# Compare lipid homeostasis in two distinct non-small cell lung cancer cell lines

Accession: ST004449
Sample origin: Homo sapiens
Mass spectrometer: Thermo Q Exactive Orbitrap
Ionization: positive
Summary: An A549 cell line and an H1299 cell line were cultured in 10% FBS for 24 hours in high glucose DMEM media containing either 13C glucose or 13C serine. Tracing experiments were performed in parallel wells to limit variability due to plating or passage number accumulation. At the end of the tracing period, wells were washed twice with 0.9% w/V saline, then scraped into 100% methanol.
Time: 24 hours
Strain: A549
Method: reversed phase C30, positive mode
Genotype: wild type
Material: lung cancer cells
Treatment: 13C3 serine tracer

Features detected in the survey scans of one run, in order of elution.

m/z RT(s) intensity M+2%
777.719 1787 3.0e5 -
941.854 1787 2.7e5 -
400.254 1787 2.6e5 -
710.517 1787 2.4e5 -
444.280 1787 2.3e5 -
732.546 1787 2.3e5 -
554.348 1787 2.2e5 -
919.880 1787 2.2e5 -
519.907 1787 2.1e5 -
400.321 1788 9.4e5 -
740.702 1788 6.7e5 -
456.238 1788 5.7e5 -
461.289 1788 4.6e5 -
949.918 1788 4.0e5 -
781.693 1788 3.6e5 -
405.227 1788 3.3e5 -
723.708 1788 3.2e5 -
622.632 1788 3.0e5 -
433.343 1788 2.7e5 -
905.699 1788 2.6e5 -
1057.968 1788 2.4e5 -
789.612 1788 2.4e5 -
715.633 1788 2.3e5 -
847.655 1788 2.3e5 -
490.385 1788 2.3e5 -
430.389 1788 2.3e5 -
673.529 1788 2.2e5 -
367.269 1788 2.2e5 -
327.078 1788 2.1e5 -
539.313 1788 1.9e5 -
259.190 1788 1.8e5 -
629.560 1788 1.8e5 -
643.578 1790 2.0e5 -
533.231 1790 2.0e5 -
553.501 1790 1.9e5 -
763.704 1791 2.5e5 -
555.251 1791 2.1e5 -
404.245 1791 1.9e5 -
613.566 1791 1.9e5 -
757.698 1793 3.1e5 -
